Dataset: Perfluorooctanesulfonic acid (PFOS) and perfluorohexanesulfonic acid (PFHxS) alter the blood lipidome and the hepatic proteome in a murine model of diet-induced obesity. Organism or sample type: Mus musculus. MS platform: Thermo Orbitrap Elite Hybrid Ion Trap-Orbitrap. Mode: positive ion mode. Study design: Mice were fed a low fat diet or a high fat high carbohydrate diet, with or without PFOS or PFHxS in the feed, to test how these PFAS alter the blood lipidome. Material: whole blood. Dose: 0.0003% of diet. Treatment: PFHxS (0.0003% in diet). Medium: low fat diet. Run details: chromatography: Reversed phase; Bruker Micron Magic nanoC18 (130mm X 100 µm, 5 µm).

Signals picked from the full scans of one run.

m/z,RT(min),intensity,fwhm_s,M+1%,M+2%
1098.256,44.99,1.6e3,26,-,-
355.397,44.99,1.5e3,28,-,-
605.548,45.05,1.3e4,42,44,-
565.565,45.05,1.3e4,22,-,-
746.567,45.05,1.2e4,19,51,-
1072.305,45.05,1.2e4,19,60,60
483.133,45.05,1.2e4,25,31,31
639.627,45.05,1.1e4,22,48,-
543.134,45.05,1.0e4,22,32,-
580.123,45.05,1.0e4,16,-,-
493.049,45.05,1.0e4,16,-,-
1022.237,45.05,9.8e3,19,62,47
734.567,45.05,9.4e3,19,41,-
693.115,45.05,9.1e3,19,36,31
1021.237,45.05,8.6e3,55,-,-
728.141,45.05,8.6e3,19,-,-
697.058,45.05,8.5e3,22,63,37
448.099,45.05,8.5e3,19,-,-
908.237,45.05,7.9e3,19,53,54
913.192,45.05,7.9e3,16,49,52
1147.324,45.05,7.7e3,16,90,47
729.139,45.05,7.2e3,16,-,-
777.231,45.05,7.0e3,16,-,-
461.951,45.05,6.8e3,37,-,-
565.053,45.05,6.5e3,22,39,-
728.160,45.05,6.3e3,16,-,-
527.158,45.05,6.2e3,16,-,-
820.207,45.05,6.1e3,19,-,-
746.603,45.05,6.1e3,16,47,-
1095.256,45.05,6.0e3,16,-,-
428.579,45.05,5.7e3,16,-,-
639.071,45.05,5.5e3,19,63,-
713.089,45.05,5.5e3,19,-,-
850.249,45.05,5.4e3,16,77,67
429.601,45.05,5.4e3,22,-,-
1146.324,45.05,5.3e3,25,-,-
428.695,45.05,5.1e3,19,-,-
835.237,45.05,5.0e3,19,-,-
429.582,45.05,4.9e3,15,-,-
677.175,45.05,4.8e3,25,70,-
1226.297,45.05,4.8e3,19,115,61
429.723,45.05,4.8e3,15,-,-
767.134,45.05,4.7e3,22,-,-
784.583,45.05,4.6e3,19,-,-
758.567,45.05,4.6e3,19,-,-
460.988,45.05,4.3e3,97,-,-
429.484,45.05,4.3e3,39,-,-
385.117,45.05,4.3e3,46,-,-
683.005,45.05,4.3e3,19,-,-
513.143,45.05,4.0e3,16,-,-
402.988,45.05,3.9e3,22,-,-
1225.298,45.05,3.8e3,19,-,-
787.109,45.05,3.8e3,12,-,-
392.293,45.05,3.8e3,70,-,-
443.068,45.05,3.6e3,47,-,-
428.642,45.05,3.5e3,38,-,-
1009.238,45.05,3.3e3,22,-,-
428.461,45.05,3.3e3,22,-,-
428.389,45.05,3.1e3,49,-,-
778.210,45.05,3.1e3,22,-,-
1337.342,45.05,3.1e3,39,-,-
355.537,45.05,3.1e3,22,-,-
399.399,45.05,3.1e3,19,-,-
577.518,45.05,3.1e3,30,-,-
539.541,45.05,3.1e3,34,-,-
626.038,45.05,3.0e3,22,-,-
429.658,45.05,3.0e3,26,-,-
355.367,45.05,3.0e3,22,-,-
381.298,45.05,2.9e3,25,-,-
703.573,45.05,2.9e3,27,-,-
609.988,45.05,2.9e3,125,-,-
429.765,45.05,2.8e3,60,-,-
806.567,45.05,2.8e3,43,-,-
579.533,45.05,2.8e3,19,-,-
531.101,45.05,2.8e3,57,-,-
507.065,45.05,2.8e3,43,-,-
1220.343,45.05,2.8e3,19,-,-
732.552,45.05,2.7e3,26,-,-
772.078,45.05,2.7e3,42,149,-
582.102,45.05,2.6e3,19,-,-
988.212,45.05,2.6e3,27,-,-
827.191,45.05,2.6e3,26,-,-
718.573,45.05,2.5e3,19,-,-
876.179,45.05,2.5e3,30,-,-
354.734,45.05,2.4e3,41,-,-
1222.342,45.05,2.4e3,19,-,-
354.669,45.05,2.4e3,69,-,-
355.446,45.05,2.4e3,84,-,-
535.006,45.05,2.4e3,15,-,-
471.136,45.05,2.4e3,27,-,-
430.712,45.05,2.4e3,20,-,-
458.971,45.05,2.3e3,38,-,-
477.037,45.05,2.3e3,20,-,-
428.586,45.12,2.6e3,34,-,-
428.525,45.12,2.4e3,40,-,-
837.193,45.12,2.0e3,33,-,-
370.085,45.38,3.3e3,78,-,-
428.492,45.38,3.2e3,155,-,-
384.987,45.38,1.6e3,42,-,-
427.922,45.45,9.8e3,20,37,-
576.158,45.45,8.1e3,15,35,-
354.192,45.45,6.6e3,20,-,-
562.143,45.45,6.2e3,21,-,-
429.437,45.45,5.4e3,50,61,-
429.586,45.45,4.1e3,22,-,-
428.442,45.45,4.1e3,41,-,-
355.459,45.45,3.5e3,103,-,-
355.562,45.45,3.5e3,34,-,-
419.038,45.45,3.3e3,38,-,-
354.699,45.45,3.1e3,47,-,-
355.389,45.45,2.9e3,28,-,-
430.555,45.45,2.8e3,86,-,-
354.573,45.45,2.8e3,34,-,-
354.722,45.45,2.7e3,57,-,-
389.112,45.45,2.5e3,23,-,-
384.950,45.45,2.4e3,78,-,-
430.438,45.45,2.4e3,31,-,-
705.209,45.52,1.3e4,94,-,-
428.738,45.52,7.7e3,27,-,-
428.480,45.52,7.3e3,20,-,-
429.698,45.52,7.0e3,48,42,-
429.738,45.52,6.3e3,17,-,-
428.531,45.52,5.3e3,22,-,-
354.807,45.52,5.2e3,27,-,-
355.526,45.52,4.9e3,39,-,-
429.562,45.52,4.7e3,28,-,-
428.595,45.52,4.4e3,22,-,-
428.474,45.52,4.4e3,149,-,-
354.650,45.52,4.2e3,22,-,-
428.537,45.52,4.2e3,28,-,-
429.577,45.52,4.0e3,89,-,-
428.619,45.52,3.8e3,21,-,-
723.141,45.52,3.7e3,96,-,-
355.489,45.52,3.7e3,40,-,-
519.102,45.52,3.6e3,15,-,-
354.565,45.52,3.0e3,44,-,-
428.399,45.52,2.8e3,17,-,-
428.557,45.52,2.7e3,58,-,-
430.734,45.52,2.6e3,22,-,-
429.629,45.52,2.5e3,25,-,-
354.717,45.52,2.4e3,28,-,-
420.031,45.52,2.3e3,46,-,-
428.660,45.52,2.3e3,60,-,-
428.466,45.52,2.2e3,50,-,-
355.370,45.52,2.2e3,39,-,-
428.421,45.52,2.1e3,26,-,-
355.654,45.52,2.0e3,22,-,-
354.601,45.52,2.0e3,43,-,-
428.542,45.59,5.3e3,46,-,-
429.788,45.59,3.4e3,38,-,-
354.761,45.59,2.3e3,22,-,-
429.639,45.70,5.2e3,34,-,-
429.539,45.70,4.8e3,58,-,-
428.548,45.70,4.6e3,92,-,-
355.472,45.70,4.1e3,57,-,-
428.696,45.70,3.2e3,22,-,-
463.130,45.76,1.3e4,63,37,18
727.142,45.76,1.2e4,94,-,-
375.095,45.76,1.2e4,94,-,-
374.102,45.76,9.9e3,42,-,-
411.133,45.76,8.9e3,34,-,-
581.101,45.76,8.6e3,81,41,-
449.096,45.76,8.6e3,46,-,-
369.989,45.76,8.3e3,71,-,-
420.993,45.76,8.3e3,73,-,-
650.177,45.76,8.0e3,59,-,-
729.139,45.76,7.8e3,14,-,-
491.035,45.76,6.6e3,42,-,-
706.208,45.76,6.0e3,78,-,-
1333.343,45.76,6.0e3,57,-,-
429.706,45.76,5.9e3,36,-,-
428.720,45.76,5.1e3,49,-,-
435.085,45.76,5.1e3,66,-,-
640.088,45.76,5.0e3,68,-,-
428.565,45.76,5.0e3,35,-,-
457.083,45.76,4.9e3,125,-,-
429.621,45.76,4.9e3,39,-,-
429.479,45.76,4.7e3,27,-,-
429.678,45.76,4.6e3,98,-,-
801.160,45.76,4.5e3,57,-,-
429.652,45.76,4.5e3,60,-,-
354.745,45.76,4.3e3,50,-,-
383.044,45.76,4.3e3,66,-,-
1044.264,45.76,4.3e3,62,-,-
802.179,45.76,4.2e3,92,-,-
355.341,45.76,4.0e3,30,-,-
785.129,45.76,3.8e3,97,-,-
354.675,45.76,3.3e3,97,-,-
566.569,45.76,3.3e3,97,-,-
610.985,45.76,3.0e3,69,-,-
458.971,45.76,3.0e3,30,-,-
477.037,45.76,3.0e3,34,-,-
430.625,45.76,2.9e3,59,-,-
354.739,45.76,2.6e3,30,-,-
429.691,45.82,4.6e3,76,-,-
1097.255,45.82,4.6e3,87,-,-
429.463,45.82,4.2e3,110,-,-
354.611,45.82,4.1e3,14,-,-
429.612,45.82,4.0e3,46,-,-
355.520,45.82,3.6e3,27,-,-
355.409,45.82,3.5e3,46,-,-
714.090,45.82,3.4e3,68,73,-
354.622,45.82,3.0e3,34,-,-
355.453,45.82,2.9e3,76,-,-
428.677,45.89,3.6e3,42,-,-
428.633,45.89,3.3e3,50,-,-
457.120,45.89,2.8e3,42,-,-
355.383,45.89,2.0e3,31,-,-
428.650,45.96,3.4e3,52,-,-
478.997,45.96,3.0e3,67,-,-
355.395,45.96,3.0e3,83,-,-
1190.303,46.01,1.3e4,57,-,-
711.110,46.01,1.3e4,94,72,52
1259.325,46.01,1.3e4,61,106,-
855.204,46.01,1.2e4,54,-,-
857.184,46.01,1.1e4,61,62,69
1117.282,46.01,1.1e4,71,48,-
877.197,46.01,1.0e4,50,51,-
414.063,46.01,9.8e3,71,-,-
728.142,46.01,9.7e3,46,-,-
834.237,46.01,9.4e3,57,-,-
522.136,46.01,9.3e3,94,25,-
367.336,46.01,8.9e3,54,36,-
712.163,46.01,7.6e3,94,45,-
1095.256,46.01,7.5e3,46,75,-
625.036,46.01,7.1e3,75,-,-
639.070,46.01,6.8e3,46,-,-
363.022,46.01,6.3e3,61,-,-
354.337,46.01,6.3e3,46,-,-
1080.261,46.01,6.3e3,39,-,-
462.949,46.01,6.2e3,68,-,-
850.249,46.01,6.2e3,43,-,-
614.159,46.01,6.0e3,40,-,-
1154.278,46.01,5.8e3,65,-,-
429.661,46.01,5.8e3,55,-,-
383.101,46.01,5.4e3,94,-,-
1334.344,46.01,5.3e3,42,125,-
429.710,46.01,5.0e3,54,-,-
429.470,46.01,4.9e3,101,-,-
536.966,46.01,4.9e3,57,-,-
428.501,46.01,4.8e3,50,-,-
935.218,46.01,4.6e3,43,-,-
428.514,46.01,4.6e3,47,-,-
429.669,46.01,4.6e3,42,-,-
443.140,46.01,4.4e3,53,-,-
567.067,46.01,4.2e3,27,-,-
1024.216,46.01,4.2e3,79,86,-
429.757,46.01,4.1e3,99,-,-
428.712,46.01,4.0e3,54,-,-
428.509,46.01,4.0e3,64,-,-
1023.215,46.01,4.0e3,94,-,-
375.102,46.01,4.0e3,68,-,-
355.504,46.01,3.9e3,59,-,-
1227.297,46.01,3.9e3,55,-,-
566.052,46.01,3.8e3,53,-,-
442.011,46.01,3.8e3,94,-,-
354.627,46.01,3.8e3,32,-,-
429.730,46.01,3.6e3,104,-,-
636.162,46.01,3.5e3,55,-,-
802.160,46.01,3.5e3,62,-,-
786.129,46.01,3.4e3,91,-,-
852.247,46.01,3.4e3,57,-,-
746.604,46.01,3.3e3,47,-,-
476.040,46.01,3.3e3,118,-,-
354.785,46.01,3.2e3,49,-,-
915.192,46.01,3.1e3,31,-,-
428.614,46.01,3.1e3,134,-,-
1098.256,46.01,3.1e3,69,-,-
652.175,46.01,3.0e3,57,-,-
1225.299,46.01,2.9e3,32,93,-
429.598,46.01,2.7e3,30,-,-
354.713,46.01,2.6e3,84,-,-
726.212,46.01,2.5e3,32,-,-
354.590,46.01,2.5e3,30,-,-
1008.238,46.08,9.7e3,72,-,-
552.018,46.08,4.8e3,61,-,-
429.506,46.08,3.9e3,96,-,-
429.553,46.08,3.7e3,92,-,-
354.346,46.08,3.7e3,126,-,-
384.042,46.08,3.6e3,91,-,-
428.640,46.08,3.0e3,78,-,-
429.769,46.08,2.9e3,75,-,-
354.640,46.08,2.6e3,30,-,-
724.142,46.08,2.0e3,24,-,-
427.923,46.15,8.0e3,50,-,-
429.558,46.15,3.7e3,60,-,-
634.149,46.15,2.3e3,39,-,-
360.066,46.22,6.1e3,92,-,-
429.630,46.22,4.6e3,57,-,-
428.687,46.22,4.2e3,32,-,-
527.159,46.22,3.9e3,47,-,-
428.625,46.22,3.7e3,49,-,-
519.102,46.22,3.3e3,51,-,-
429.447,46.22,3.2e3,20,-,-
428.706,46.22,3.1e3,50,-,-
354.615,46.22,3.0e3,66,-,-
354.767,46.22,2.7e3,24,-,-
354.721,46.22,2.6e3,49,-,-
758.568,46.22,2.2e3,28,-,-
776.230,46.29,6.7e3,75,-,-
429.742,46.29,6.0e3,61,-,-
693.151,46.29,5.7e3,36,34,-
549.057,46.29,5.4e3,46,-,-
1009.237,46.29,5.1e3,66,-,-
428.722,46.29,4.6e3,41,-,-
1149.323,46.29,4.2e3,73,-,-
1155.277,46.29,4.1e3,50,-,-
557.150,46.29,4.1e3,49,-,-
851.250,46.29,3.9e3,47,-,-
714.108,46.29,3.4e3,29,-,-
355.539,46.29,3.4e3,45,-,-
787.108,46.29,3.4e3,79,-,-
354.792,46.29,3.1e3,96,-,-
355.351,46.29,2.7e3,51,-,-
471.135,46.29,2.5e3,71,-,-
509.097,46.29,2.3e3,28,-,-
430.793,46.29,2.1e3,39,-,-
858.205,46.29,1.9e3,36,-,-
399.039,46.36,4.4e3,97,-,-
429.699,46.36,4.0e3,37,-,-
391.284,46.36,3.9e3,16,-,-
429.514,46.36,3.9e3,57,-,-
354.544,46.36,3.7e3,76,-,-
355.339,46.36,2.7e3,20,-,-
355.388,46.36,2.6e3,41,-,-
428.591,46.43,2.9e3,43,-,-
428.604,46.48,3.5e3,64,-,-
354.707,46.48,2.6e3,19,-,-
531.101,46.48,1.9e3,38,-,-
803.157,46.48,1.6e3,50,-,-
429.584,46.54,6.2e3,15,29,-
428.699,46.54,4.6e3,61,-,-
428.651,46.54,4.5e3,18,-,-
429.717,46.54,4.4e3,51,-,-
355.599,46.54,4.2e3,99,-,-
428.463,46.54,3.7e3,34,-,-
429.472,46.54,3.3e3,68,-,-
355.361,46.54,3.2e3,85,-,-
355.544,46.54,2.9e3,81,-,-
354.599,46.54,2.7e3,41,-,-
381.298,46.61,5.8e3,21,-,-
429.646,46.61,5.4e3,107,-,-
429.791,46.61,4.3e3,110,-,-
429.530,46.61,4.2e3,111,-,-
428.585,46.61,3.6e3,19,-,-
355.490,46.61,3.2e3,14,-,-
485.151,46.61,3.1e3,37,-,-
354.778,46.61,2.8e3,65,-,-
354.689,46.61,2.7e3,45,-,-
355.652,46.61,1.5e3,39,-,-
428.401,46.67,2.7e3,118,105,-
428.466,46.67,2.5e3,33,-,-
354.552,46.67,2.1e3,25,-,-
428.374,46.67,2.1e3,41,-,-
429.737,46.72,4.0e3,29,-,-
429.621,46.72,3.8e3,65,-,-
428.665,46.72,3.6e3,100,-,-
354.821,46.72,2.8e3,35,-,-
428.445,46.72,2.8e3,37,-,-
478.997,46.72,2.8e3,18,-,-
354.575,46.72,2.0e3,53,-,-
355.553,46.72,1.9e3,22,-,-
428.523,46.78,3.9e3,71,-,-
428.551,46.78,3.6e3,76,-,-
428.597,46.78,3.4e3,34,-,-
355.468,46.78,3.2e3,27,-,-
429.597,46.78,3.2e3,92,-,-
354.643,46.78,3.1e3,50,-,-
354.700,46.78,2.9e3,51,-,-
428.533,46.78,2.8e3,97,-,-
429.723,46.78,2.7e3,102,-,-
429.748,46.78,2.4e3,53,-,-
430.592,46.78,2.2e3,51,-,-
355.579,46.78,2.1e3,32,-,-
430.663,46.78,2.0e3,23,-,-
355.666,46.78,1.8e3,39,-,-
429.684,46.85,5.0e3,100,-,-
354.609,46.85,3.8e3,22,-,-
429.623,46.85,3.4e3,111,-,-
429.543,46.85,3.3e3,54,-,-
430.632,46.85,2.2e3,18,-,-
457.120,46.85,2.1e3,15,-,-
355.477,46.93,3.1e3,57,-,-
429.457,47.01,3.1e3,81,-,-
427.927,47.08,3.3e3,34,-,-
354.775,47.08,2.2e3,43,-,-
355.516,47.15,3.3e3,47,-,-
355.431,47.15,3.3e3,31,-,-
354.628,47.15,2.6e3,30,-,-
428.500,47.15,2.6e3,21,-,-
355.373,47.15,2.0e3,43,-,-
354.659,47.21,3.0e3,40,-,-
355.436,47.21,2.5e3,29,-,-
354.771,47.21,2.3e3,26,-,-
354.586,47.21,2.2e3,50,-,-
355.416,47.21,1.9e3,31,-,-
665.458,47.28,1.2e4,67,-,-
383.141,47.28,5.7e3,45,-,-
609.396,47.28,4.5e3,38,-,-
354.758,47.28,3.9e3,16,-,-
